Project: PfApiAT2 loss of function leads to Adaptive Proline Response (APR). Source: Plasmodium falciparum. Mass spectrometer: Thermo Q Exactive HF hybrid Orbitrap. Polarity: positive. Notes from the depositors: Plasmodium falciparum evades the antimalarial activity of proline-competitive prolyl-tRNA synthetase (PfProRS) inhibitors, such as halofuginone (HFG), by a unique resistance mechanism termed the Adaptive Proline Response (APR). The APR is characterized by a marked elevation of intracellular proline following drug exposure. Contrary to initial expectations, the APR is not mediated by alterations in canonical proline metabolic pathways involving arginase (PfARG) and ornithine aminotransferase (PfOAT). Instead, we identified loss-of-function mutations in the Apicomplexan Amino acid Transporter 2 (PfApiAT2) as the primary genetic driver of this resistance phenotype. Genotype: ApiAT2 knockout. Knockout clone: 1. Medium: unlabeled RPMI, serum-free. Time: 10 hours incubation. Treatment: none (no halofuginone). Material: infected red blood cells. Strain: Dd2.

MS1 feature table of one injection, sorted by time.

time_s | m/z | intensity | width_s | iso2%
134 | 355.062 | 2.7e5 | 1 | -
134 | 632.524 | 2.4e5 | 1 | -
134 | 502.410 | 2.2e5 | 1 | -
134 | 688.585 | 2.1e5 | 1 | -
134 | 364.214 | 2.1e5 | 6 | -
134 | 387.192 | 2.0e5 | 3 | -
134 | 104.107 | 2.0e5 | 1 | -
134 | 379.237 | 2.0e5 | 1 | -
134 | 520.508 | 1.9e5 | 1 | -
136 | 265.003 | 1.6e6 | 53 | -
136 | 74.096 | 8.4e5 | 3 | -
139 | 125.090 | 4.2e5 | 60 | -
140 | 74.096 | 8.7e5 | 2 | -
140 | 272.222 | 2.7e5 | 11 | -
141 | 74.096 | 9.9e5 | 11 | -
143 | 532.355 | 6.2e5 | 5 | -
144 | 158.154 | 4.1e5 | 8 | -
144 | 144.982 | 2.9e5 | 6 | -
144 | 352.320 | 2.6e5 | 11 | -
144 | 336.326 | 5.7e5 | 8 | -
145 | 256.227 | 1.0e6 | 3 | -
145 | 226.071 | 2.1e5 | 5 | -
145 | 195.088 | 2.0e5 | 27 | -
145 | 183.078 | 1.9e5 | 5 | -
146 | 244.081 | 3.3e5 | 5 | -
146 | 641.260 | 2.2e5 | 5 | -
146 | 315.133 | 7.9e5 | 4 | -
146 | 444.331 | 3.6e5 | 2 | -
146 | 175.148 | 1.3e6 | 2 | -
146 | 250.177 | 8.3e5 | 2 | -
146 | 254.211 | 4.1e5 | 2 | -
146 | 229.180 | 2.8e5 | 3 | -
146 | 391.149 | 2.1e5 | 3 | -
147 | 109.101 | 5.4e5 | 2 | -
147 | 328.320 | 5.0e5 | 2 | -
147 | 273.253 | 2.2e5 | 2 | -
147 | 119.086 | 2.0e5 | 6 | -
147 | 179.143 | 6.2e5 | 2 | -
147 | 240.195 | 3.3e5 | 2 | -
147 | 326.305 | 2.5e5 | 2 | -
147 | 350.305 | 2.0e5 | 5 | -
147 | 375.154 | 1.9e5 | 3 | -
147 | 197.153 | 8.1e5 | 2 | -
147 | 372.346 | 6.4e5 | 2 | -
147 | 161.132 | 3.8e5 | 2 | -
147 | 95.086 | 3.2e5 | 4 | -
147 | 354.336 | 2.6e5 | 4 | -
147 | 236.162 | 2.0e5 | 2 | -
147 | 300.289 | 3.2e5 | 2 | -
148 | 215.164 | 2.3e5 | 2 | -
148 | 207.159 | 1.5e6 | 5 | -
148 | 200.164 | 1.3e6 | 3 | -
148 | 73.065 | 3.5e5 | 5 | -
148 | 100.076 | 3.6e5 | 61 | -
148 | 183.138 | 2.2e5 | 3 | -
149 | 212.164 | 8.8e5 | 3 | -
149 | 333.144 | 7.8e5 | 10 | -
149 | 230.175 | 3.2e5 | 3 | -
149 | 424.363 | 2.3e5 | 7 | -
149 | 131.107 | 2.2e5 | 5 | -
149 | 186.149 | 3.2e5 | 6 | -
151 | 198.149 | 4.8e5 | 6 | -
151 | 242.175 | 2.3e5 | 5 | -
151 | 242.211 | 4.3e5 | 10 | -
151 | 185.114 | 2.4e5 | 2 | -
152 | 630.191 | 2.3e5 | 14 | -
152 | 212.092 | 3.5e5 | 10 | -
153 | 74.096 | 8.4e5 | 4 | -
154 | 172.133 | 9.5e5 | 9 | -
154 | 102.091 | 2.3e5 | 59 | -
155 | 155.106 | 5.0e5 | 12 | -
156 | 74.096 | 7.4e5 | 5 | -
157 | 617.178 | 5.2e5 | 10 | -
157 | 669.179 | 4.4e5 | 10 | 31
157 | 651.143 | 3.5e5 | 11 | -
157 | 703.139 | 2.5e5 | 13 | -
157 | 186.213 | 2.0e5 | 15 | -
158 | 616.175 | 1.3e6 | 10 | -
158 | 130.159 | 8.0e5 | 1 | -
158 | 258.097 | 3.1e5 | 16 | -
158 | 650.136 | 3.8e5 | 13 | -
158 | 488.358 | 2.5e5 | 11 | -
160 | 288.253 | 8.8e5 | 9 | -
160 | 361.139 | 6.7e5 | 18 | -
161 | 462.323 | 3.1e5 | 1 | -
161 | 383.330 | 2.1e5 | 1 | -
162 | 200.092 | 2.1e5 | 23 | -
162 | 195.123 | 2.1e5 | 59 | -
162 | 186.213 | 2.0e5 | 5 | -
163 | 273.167 | 2.8e5 | 16 | -
163 | 217.199 | 2.0e5 | 9 | -
164 | 170.117 | 3.8e5 | 14 | -
165 | 342.227 | 4.7e5 | 13 | -
165 | 186.213 | 2.4e5 | 7 | -
167 | 251.185 | 1.0e6 | 16 | -
167 | 570.170 | 4.3e5 | 9 | -
167 | 117.091 | 2.2e5 | 17 | -
167 | 147.076 | 2.0e5 | 30 | -
169 | 127.050 | 1.5e6 | 4 | -
169 | 188.228 | 2.9e5 | 29 | -
170 | 631.194 | 3.8e5 | 9 | -
170 | 186.213 | 2.5e5 | 11 | -
170 | 130.159 | 1.0e6 | 13 | -
171 | 193.143 | 4.5e5 | 15 | -
171 | 683.194 | 3.2e5 | 10 | -
171 | 357.058 | 2.0e5 | 13 | -
171 | 458.180 | 2.7e5 | 27 | -
172 | 630.191 | 9.0e5 | 10 | -
173 | 338.050 | 2.9e5 | 32 | -
173 | 340.046 | 2.2e5 | 32 | -
174 | 113.035 | 8.6e5 | 11 | -
174 | 336.316 | 6.7e5 | 33 | -
174 | 186.228 | 2.1e5 | 13 | -
174 | 130.159 | 9.1e5 | 8 | -
175 | 284.331 | 5.3e5 | 32 | -
176 | 186.230 | 2.5e5 | 31 | -
176 | 108.081 | 9.3e5 | 23 | -
177 | 113.035 | 1.5e6 | 4 | -
177 | 267.097 | 1.3e6 | 7 | -
177 | 186.214 | 2.4e5 | 13 | -
177 | 120.045 | 9.3e5 | 7 | -
177 | 309.227 | 2.1e5 | 15 | -
177 | 192.051 | 8.3e5 | 5 | -
177 | 245.076 | 1.9e5 | 4 | -
178 | 123.081 | 4.3e5 | 23 | -
178 | 347.123 | 2.1e5 | 4 | -
178 | 666.131 | 5.0e5 | 3 | -
179 | 74.352 | 7.3e5 | 2 | -
179 | 670.145 | 2.9e5 | 2 | -
179 | 74.351 | 2.8e5 | 1 | -
179 | 74.463 | 2.5e5 | 1 | -
179 | 697.210 | 4.5e5 | 4 | -
179 | 616.217 | 2.7e5 | 1 | -
180 | 74.463 | 4.6e5 | 1 | -
180 | 74.352 | 1.2e6 | 2 | -
180 | 74.574 | 3.4e5 | 2 | -
181 | 557.156 | 1.9e5 | 9 | -
181 | 74.351 | 4.6e5 | 3 | -
181 | 72.460 | 3.6e5 | 3 | -
181 | 74.352 | 1.3e6 | 2 | -
181 | 74.463 | 4.6e5 | 3 | -
183 | 74.574 | 4.0e5 | 3 | -
183 | 616.243 | 2.0e5 | 3 | -
183 | 420.331 | 1.9e5 | 55 | -
183 | 72.460 | 4.2e5 | 2 | -
184 | 154.042 | 2.3e5 | 6 | -
184 | 74.096 | 3.1e5 | 4 | -
185 | 74.574 | 5.2e5 | 5 | -
185 | 655.153 | 1.4e6 | 27 | -
185 | 657.202 | 8.2e5 | 15 | 11
185 | 74.463 | 6.9e5 | 3 | -
185 | 154.042 | 2.7e5 | 21 | -
185 | 532.384 | 2.4e5 | 21 | -
185 | 650.157 | 5.8e5 | 26 | -
185 | 619.161 | 1.9e5 | 16 | -
187 | 74.463 | 5.4e5 | 1 | -
188 | 616.156 | 1.4e6 | 18 | -
189 | 669.156 | 8.7e5 | 20 | -
189 | 74.463 | 6.8e5 | 10 | -
189 | 668.187 | 9.0e5 | 27 | -
189 | 616.135 | 6.5e5 | 20 | -
189 | 74.096 | 3.5e5 | 6 | -
190 | 690.106 | 2.4e5 | 5 | -
190 | 648.166 | 3.0e5 | 20 | -
190 | 114.092 | 2.8e5 | 9 | -
190 | 74.351 | 5.5e5 | 3 | -
190 | 108.081 | 5.1e5 | 9 | -
190 | 74.574 | 4.7e5 | 5 | -
190 | 665.168 | 4.2e5 | 18 | -
190 | 684.141 | 3.9e5 | 16 | -
190 | 611.249 | 3.2e5 | 24 | -
190 | 700.136 | 3.2e5 | 20 | -
190 | 649.172 | 2.2e5 | 15 | -
191 | 690.106 | 4.5e5 | 1 | -
193 | 74.352 | 1.5e6 | 1 | -
193 | 74.574 | 4.1e5 | 5 | -
195 | 74.352 | 1.4e6 | 3 | -
196 | 72.460 | 3.8e5 | 2 | -
196 | 617.158 | 2.2e5 | 5 | -
197 | 74.096 | 3.8e5 | 3 | -
197 | 670.139 | 2.2e5 | 9 | -
197 | 74.351 | 5.2e5 | 4 | -
197 | 72.460 | 4.1e5 | 1 | -
198 | 74.352 | 1.5e6 | 2 | -
198 | 74.574 | 4.0e5 | 4 | -
200 | 74.352 | 1.4e6 | 2 | -
200 | 108.081 | 8.9e5 | 5 | -
200 | 72.460 | 3.7e5 | 4 | -
200 | 74.574 | 3.4e5 | 5 | -
200 | 634.177 | 2.2e5 | 32 | -
201 | 74.352 | 1.3e6 | 2 | -
201 | 113.035 | 5.2e5 | 5 | -
203 | 214.079 | 1.9e5 | 57 | -
203 | 118.065 | 6.2e5 | 39 | -
203 | 220.118 | 2.8e5 | 28 | -
203 | 186.213 | 2.4e5 | 6 | -
204 | 74.096 | 4.7e5 | 8 | -
204 | 668.146 | 1.5e6 | 28 | -
204 | 667.139 | 1.4e6 | 17 | -
204 | 74.352 | 1.2e6 | 1 | -
